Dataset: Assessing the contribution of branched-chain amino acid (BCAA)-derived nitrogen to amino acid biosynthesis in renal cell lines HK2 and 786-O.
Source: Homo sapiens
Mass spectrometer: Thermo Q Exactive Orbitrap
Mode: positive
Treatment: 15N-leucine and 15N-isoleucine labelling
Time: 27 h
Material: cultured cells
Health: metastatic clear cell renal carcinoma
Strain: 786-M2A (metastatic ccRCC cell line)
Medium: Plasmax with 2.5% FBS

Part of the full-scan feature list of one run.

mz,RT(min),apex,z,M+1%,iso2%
162.078,7.18,7.0e5,-,-,-
162.147,7.18,5.5e5,-,-,-
119.049,7.20,1.1e6,-,-,-
223.107,7.20,4.1e5,-,-,-
162.280,7.20,3.7e5,-,-,-
333.029,7.22,4.7e5,-,-,-
91.054,7.22,3.1e5,-,-,-
144.065,7.22,1.6e5,-,-,-
121.064,7.22,1.4e5,-,-,-
91.988,7.22,1.0e5,-,-,-
147.044,7.24,1.1e6,-,-,-
203.052,7.24,5.1e5,-,-,-
261.089,7.24,4.4e5,-,-,-
156.983,7.24,3.0e5,-,-,-
80.131,7.24,1.2e5,-,-,-
103.039,7.26,7.2e5,-,-,-
85.027,7.26,1.3e5,-,-,-
226.044,7.29,2.7e5,-,-,-
84.063,7.29,2.1e5,-,-,-
98.984,7.31,5.6e5,-,-,-
380.335,7.31,2.6e5,-,-,-
162.084,7.33,8.5e5,-,-,-
217.106,7.35,6.1e5,-,-,-
284.003,7.35,1.2e5,-,-,-
116.107,7.35,8.5e4,-,-,-
162.171,7.37,1.1e6,-,-,-
135.101,7.37,7.9e5,-,-,-
81.044,7.37,3.1e5,-,-,-
88.112,7.37,2.6e5,-,-,-
250.050,7.37,2.2e5,-,-,-
139.017,7.39,5.0e5,-,-,-
442.070,7.39,9.1e4,-,-,-
88.075,7.41,6.5e5,-,-,-
391.283,7.41,4.5e5,-,-,-
289.256,7.41,1.9e5,-,-,-
147.120,7.41,1.7e5,-,-,-
118.071,7.41,9.8e4,-,-,-
99.055,7.43,2.6e5,-,-,-
107.070,7.43,2.4e5,-,-,-
350.325,7.43,2.0e5,-,-,-
95.060,7.43,1.6e5,-,-,-
115.075,7.43,9.9e4,-,-,-
160.133,7.46,3.1e5,-,-,-
128.070,7.46,2.3e5,-,-,-
138.066,7.46,1.9e5,-,-,-
132.065,7.46,1.6e5,-,-,-
540.445,7.46,1.4e5,-,-,-
262.143,7.48,2.4e5,-,-,-
82.052,7.48,1.6e5,-,-,-
172.133,7.48,1.4e5,-,-,-
117.074,7.50,8.0e5,-,-,-
253.179,7.50,2.6e5,-,-,-
101.107,7.50,1.2e5,-,-,-
100.075,7.52,3.8e5,-,-,-
298.096,7.52,2.2e5,-,-,-
172.096,7.54,3.2e5,-,-,-
483.406,7.54,1.3e5,-,-,-
155.106,7.54,1.2e5,-,-,-
112.050,7.54,1.2e5,-,-,-
444.066,7.54,1.1e5,-,-,-
88.050,7.54,1.1e5,-,-,-
98.984,7.57,6.2e5,-,-,-
204.086,7.57,3.5e5,-,-,-
270.957,7.57,2.5e5,-,-,-
570.455,7.57,1.7e5,-,-,-
144.065,7.57,8.7e4,-,-,-
142.122,7.59,2.5e5,-,-,-
256.165,7.59,2.2e5,-,-,-
452.393,7.59,1.9e5,-,-,-
87.044,7.59,1.8e5,-,-,-
260.221,7.59,1.8e5,-,-,-
262.123,7.59,1.6e5,-,-,-
198.112,7.59,1.5e5,-,-,-
250.987,7.59,1.5e5,-,-,-
139.050,7.59,1.4e5,-,-,-
199.179,7.59,1.1e5,-,-,-
154.122,7.59,9.1e4,-,-,-
111.044,7.59,8.3e4,-,-,-
144.102,7.61,6.4e5,1,10,-
198.185,7.61,2.0e5,-,-,-
272.954,7.61,1.2e5,-,-,-
304.299,7.61,1.0e5,-,-,-
205.083,7.63,1.1e5,-,-,-
123.055,7.65,3.5e5,-,-,-
264.158,7.65,1.7e5,-,-,-
302.146,7.65,1.5e5,-,-,-
392.286,7.65,1.4e5,-,-,-
228.122,7.65,1.1e5,-,-,-
116.107,7.65,1.1e5,-,-,-
383.216,7.65,1.0e5,-,-,-
366.131,7.65,8.5e4,-,-,-
354.284,7.67,2.3e5,-,-,-
247.166,7.67,1.5e5,-,-,-
611.182,7.67,1.3e5,-,-,-
306.253,7.67,1.2e5,-,-,-
309.041,7.67,1.1e5,-,-,-
212.126,7.67,9.3e4,-,-,-
98.984,7.70,7.0e5,-,-,-
212.084,7.70,1.9e5,-,-,-
108.080,7.70,1.7e5,-,-,-
242.157,7.70,1.6e5,-,-,-
125.090,7.70,1.5e5,-,-,-
104.067,7.70,1.1e5,-,-,-
199.180,7.70,9.7e4,-,-,-
260.127,7.70,8.5e4,-,-,-
430.070,7.72,2.1e5,-,-,-
354.201,7.72,9.6e4,-,-,-
147.080,7.72,9.6e4,-,-,-
155.117,7.74,1.2e5,-,-,-
147.022,7.74,1.1e5,-,-,-
166.143,7.74,1.0e5,-,-,-
153.091,7.74,9.2e4,-,-,-
342.201,7.76,4.3e5,-,-,-
432.067,7.76,2.7e5,-,-,-
313.175,7.76,2.7e5,-,-,-
179.127,7.76,9.0e4,-,-,-
206.146,7.76,8.5e4,-,-,-
276.195,7.78,5.9e5,-,-,-
145.097,7.78,1.8e5,-,-,-
104.073,7.78,8.6e4,-,-,-
198.088,7.80,8.5e5,1,8,-
247.078,7.80,6.9e5,-,-,-
98.984,7.80,6.6e5,-,-,-
105.074,7.80,5.7e5,1,10,-
332.184,7.80,4.2e5,-,-,-
122.096,7.80,1.8e5,-,-,-
390.284,7.80,1.4e5,-,-,-
246.094,7.82,2.3e5,-,-,-
157.097,7.82,1.8e5,-,-,-
538.161,7.82,1.5e5,-,-,-
148.034,7.82,1.1e5,-,-,-
200.200,7.82,9.9e4,-,-,-
419.314,7.82,9.5e4,-,-,-
85.051,7.82,8.3e4,-,-,-
166.097,7.84,2.4e5,-,-,-
280.164,7.84,2.3e5,-,-,-
139.050,7.84,1.4e5,-,-,-
80.049,7.84,1.2e5,-,-,-
254.993,7.84,1.0e5,-,-,-
220.177,7.84,9.4e4,-,-,-
261.120,7.86,1.1e6,-,-,-
146.165,7.86,9.7e5,-,-,-
135.101,7.86,9.6e5,-,-,-
149.023,7.86,5.6e5,-,-,-
400.243,7.86,1.9e5,-,-,-
306.180,7.86,1.8e5,-,-,-
496.419,7.86,1.4e5,-,-,-
300.201,7.86,1.1e5,-,-,-
104.074,7.86,8.4e4,-,-,-
166.053,7.88,1.1e6,-,-,-
98.984,7.88,6.8e5,-,-,-
172.120,7.88,3.5e5,-,-,-
610.182,7.88,2.3e5,-,-,-
212.104,7.88,1.9e5,-,-,-
257.148,7.88,1.8e5,-,-,-
188.035,7.88,1.7e5,-,-,-
155.046,7.88,1.5e5,-,-,-
292.035,7.88,1.1e5,-,-,-
172.169,7.88,9.5e4,-,-,-
116.106,7.88,8.4e4,-,-,-
220.117,7.91,3.5e5,-,-,-
162.133,7.91,2.5e5,-,-,-
512.414,7.91,1.6e5,-,-,-
212.126,7.91,1.3e5,-,-,-
188.070,7.91,9.1e4,-,-,-
183.101,7.91,8.9e4,-,-,-
162.097,7.91,8.8e4,-,-,-
247.226,7.91,8.4e4,-,-,-
88.075,7.93,7.1e5,-,-,-
204.122,7.93,6.6e5,-,-,-
114.066,7.93,6.0e5,-,-,-
136.061,7.93,2.8e5,-,-,-
133.099,7.93,2.1e5,-,-,-
327.157,7.93,1.9e5,-,-,-
232.153,7.93,1.5e5,-,-,-
166.086,7.93,1.4e5,-,-,-
205.097,7.93,1.2e5,-,-,-
218.138,7.93,1.1e5,-,-,-
202.107,7.93,8.9e4,-,-,-
343.233,7.95,1.4e5,-,-,-
364.341,7.95,1.3e5,-,-,-
241.154,7.97,1.0e6,-,-,-
388.226,7.97,1.4e5,-,-,-
556.440,7.97,1.2e5,-,-,-
207.158,7.99,1.7e5,-,-,-
156.101,7.99,1.2e5,-,-,-
278.092,7.99,1.0e5,-,-,-
199.082,7.99,8.8e4,-,-,-
115.075,8.03,9.4e4,-,-,-
173.020,8.03,8.5e4,-,-,-
272.133,8.03,8.4e4,-,-,-
277.088,8.05,8.6e5,-,-,-
269.039,8.05,2.3e5,-,-,-
151.032,8.05,1.6e5,-,-,-
129.102,8.05,8.4e4,-,-,-
148.096,8.10,2.2e5,-,-,-
291.021,8.10,1.6e5,-,-,-
210.169,8.10,1.0e5,-,-,-
143.106,8.10,8.8e4,-,-,-
175.107,8.12,1.1e6,1,8,-
140.010,8.12,3.4e5,-,-,-
197.089,8.12,2.3e5,-,-,-
189.073,8.12,9.7e4,-,-,-
146.165,8.14,8.6e5,-,-,-
98.984,8.14,7.2e5,-,-,-
162.106,8.14,1.8e5,-,-,-
128.107,8.14,1.5e5,-,-,-
316.187,8.14,1.1e5,-,-,-
168.123,8.14,9.9e4,-,-,-
275.257,8.16,1.2e5,-,-,-
483.407,8.18,8.4e4,-,-,-
413.265,8.22,1.2e5,-,-,-
190.049,8.24,1.7e5,-,-,-
220.169,8.24,1.1e5,-,-,-
136.075,8.26,9.5e5,-,-,-
234.133,8.26,2.2e5,-,-,-
600.466,8.26,8.4e4,-,-,-
344.033,8.33,2.5e5,-,-,-
261.159,8.33,1.1e5,-,-,-
184.081,8.33,9.4e4,-,-,-
85.047,8.33,8.7e4,-,-,-
311.237,8.33,8.2e4,-,-,-
117.065,8.35,1.3e5,-,-,-
338.265,8.35,1.0e5,-,-,-
144.927,8.37,1.1e5,-,-,-
202.921,8.41,1.3e5,-,-,-
344.090,8.43,2.2e5,-,-,-
180.086,8.43,1.7e5,-,-,-
240.107,8.43,1.4e5,-,-,-
187.999,8.43,1.1e5,-,-,-
348.989,8.48,1.1e5,-,-,-
146.165,8.50,8.7e5,-,-,-
263.073,8.50,4.1e5,-,-,-
309.202,8.50,3.5e5,-,-,-
234.917,8.50,3.3e5,-,-,-
350.986,8.50,1.2e5,-,-,-
348.027,8.50,8.7e4,-,-,-
318.899,8.50,8.2e4,-,-,-
136.075,8.54,9.4e5,-,-,-
274.909,8.56,1.7e5,-,-,-
310.206,8.56,8.3e4,-,-,-
168.945,8.58,2.0e5,-,-,-
180.044,8.62,2.8e5,-,-,-
346.030,8.67,2.8e5,-,-,-
228.268,8.67,1.1e5,-,-,-
129.065,8.67,8.4e4,-,-,-
244.078,8.69,2.7e5,-,-,-
405.198,8.69,2.3e5,-,-,-
203.052,8.71,8.7e5,1,10,-
310.234,8.71,3.2e5,-,-,-
335.156,8.71,2.2e5,-,-,-
235.912,8.73,9.3e5,1,7,-
269.993,8.73,1.3e5,-,-,-
120.060,8.73,1.1e5,-,-,-
98.984,8.75,6.6e5,-,-,-
125.071,8.75,2.9e5,-,-,-
146.081,8.75,1.6e5,-,-,-
336.310,8.75,1.3e5,-,-,-
131.118,8.75,8.5e4,-,-,-
159.995,8.75,8.3e4,-,-,-
146.165,8.77,1.0e6,-,-,-
408.367,8.77,1.8e5,-,-,-
143.081,8.77,1.3e5,-,-,-
164.029,8.79,6.2e5,-,-,-
141.138,8.79,2.9e5,-,-,-
305.068,8.79,2.0e5,-,-,-
142.116,8.79,1.2e5,-,-,-
142.086,8.79,1.2e5,-,-,-
88.075,8.81,6.4e5,-,-,-
375.116,8.81,4.1e5,-,-,-
446.065,8.81,1.7e5,-,-,-
120.061,8.81,1.7e5,-,-,-
297.147,8.81,1.0e5,-,-,-
406.201,8.81,9.3e4,-,-,-
385.127,8.83,8.6e5,-,-,-
406.130,8.83,5.5e5,1,19,-
232.190,8.83,2.6e5,-,-,-
212.126,8.83,2.4e5,-,-,-
311.025,8.83,2.1e5,-,-,-
358.196,8.83,1.5e5,-,-,-
448.062,8.83,1.5e5,-,-,-
427.153,8.83,1.5e5,-,-,-
150.037,8.83,1.0e5,-,-,-
146.165,8.86,1.1e6,-,-,-
288.252,8.86,8.3e5,-,-,-
275.103,8.86,7.6e5,1,11,-
98.984,8.86,6.5e5,-,-,-
191.110,8.86,4.5e5,-,-,-
161.092,8.86,2.8e5,-,-,-
212.108,8.86,1.5e5,-,-,-
139.086,8.86,1.1e5,-,-,-
98.060,8.86,1.0e5,-,-,-
131.106,8.86,9.6e4,-,-,-
109.065,8.86,9.2e4,-,-,-
168.076,8.86,8.7e4,-,-,-
193.094,8.88,5.2e5,-,-,-
212.103,8.88,3.5e5,-,-,-
233.062,8.88,3.2e5,-,-,-
274.091,8.88,2.6e5,-,-,-
386.124,8.88,2.3e5,-,-,-
99.055,8.88,2.1e5,-,-,-
139.050,8.88,1.8e5,-,-,-
121.062,8.88,1.5e5,-,-,-
193.133,8.88,1.5e5,-,-,-
168.068,8.88,1.2e5,-,-,-
212.180,8.88,1.1e5,-,-,-
144.993,8.88,1.1e5,-,-,-
212.078,8.88,1.0e5,-,-,-
227.200,8.88,8.4e4,-,-,-
445.163,8.90,9.2e5,1,14,8
169.985,8.90,8.5e5,-,-,-
223.096,8.90,1.3e5,-,-,-
234.066,8.90,1.2e5,-,-,-
120.052,8.90,1.1e5,-,-,-
159.065,8.90,1.1e5,-,-,-
610.974,8.90,9.5e4,-,-,-
381.072,8.92,7.8e5,1,12,-
310.112,8.92,3.3e5,-,-,-
211.012,8.92,1.8e5,-,-,-
126.136,8.92,1.3e5,-,-,-
212.009,8.92,1.2e5,-,-,-
528.068,8.92,1.2e5,-,-,-
331.152,8.92,1.1e5,-,-,-
218.061,8.92,1.1e5,-,-,-
212.084,8.94,4.3e5,-,-,-
320.242,8.94,2.2e5,-,-,-
212.064,8.94,2.0e5,-,-,-
188.128,8.94,1.0e5,-,-,-
382.199,8.94,1.0e5,-,-,-
145.979,8.94,8.3e4,-,-,-
126.017,8.96,2.9e5,-,-,-
212.086,8.96,2.9e5,-,-,-
212.061,8.96,2.6e5,-,-,-
126.007,8.96,2.3e5,-,-,-
120.051,8.96,1.4e5,-,-,-
105.953,8.96,1.3e5,-,-,-
292.102,8.96,1.3e5,-,-,-
125.983,8.96,1.1e5,-,-,-
149.999,8.96,1.0e5,-,-,-
189.123,8.96,1.0e5,-,-,-
332.094,8.96,1.0e5,-,-,-
129.127,8.96,9.6e4,-,-,-
120.080,8.96,8.5e4,-,-,-
196.080,8.98,4.1e5,-,-,-
229.118,8.98,2.5e5,-,-,-
545.028,8.98,2.2e5,-,-,-
245.079,8.98,1.9e5,-,-,-
126.037,8.98,1.5e5,-,-,-
225.122,8.98,1.1e5,-,-,-
400.027,8.98,1.1e5,-,-,-
423.181,8.98,9.6e4,-,-,-
212.011,8.98,9.5e4,-,-,-
126.029,8.98,9.3e4,-,-,-
98.984,9.00,6.6e5,-,-,-
398.032,9.00,5.6e5,-,-,-
359.090,9.00,4.7e5,-,-,-
232.040,9.00,1.9e5,-,-,-
537.164,9.00,1.8e5,-,-,-
236.080,9.00,1.8e5,-,-,-
125.107,9.00,1.7e5,-,-,-
127.086,9.00,1.7e5,-,-,-
376.050,9.00,1.5e5,-,-,-
252.047,9.00,1.4e5,-,-,-
88.050,9.00,9.8e4,-,-,-
221.138,9.00,9.5e4,-,-,-
609.119,9.00,9.5e4,-,-,-
401.194,9.00,9.1e4,-,-,-
484.105,9.02,7.3e5,1,15,11
315.157,9.02,7.0e5,1,14,-
143.048,9.02,6.5e5,-,-,-
195.087,9.02,6.0e5,-,-,-
523.046,9.02,4.6e5,-,-,-
108.011,9.02,4.3e5,-,-,-
127.021,9.02,3.8e5,-,-,-
332.004,9.02,3.0e5,-,-,-
213.094,9.02,2.9e5,-,-,-
506.087,9.02,2.6e5,-,-,-
237.910,9.02,2.5e5,-,-,-
248.112,9.02,2.2e5,-,-,-
177.069,9.02,1.9e5,-,-,-
670.042,9.02,1.7e5,-,-,-
648.060,9.02,1.6e5,-,-,-
160.096,9.02,1.6e5,-,-,-
273.017,9.02,1.5e5,-,-,-
173.080,9.02,1.3e5,-,-,-
237.169,9.02,1.3e5,-,-,-
163.053,9.02,1.3e5,-,-,-
225.134,9.02,1.1e5,-,-,-
501.064,9.02,9.8e4,-,-,-
714.004,9.02,8.6e4,-,-,-
100.039,9.02,8.4e4,-,-,-
525.042,9.02,8.3e4,-,-,-
350.112,9.05,6.6e5,1,18,-
145.985,9.05,4.6e5,-,-,-
294.999,9.05,2.4e5,-,-,-
322.153,9.05,2.2e5,-,-,-
246.021,9.05,2.1e5,-,-,-
127.019,9.05,1.7e5,-,-,-
245.149,9.05,1.4e5,-,-,-
270.147,9.05,1.0e5,-,-,-
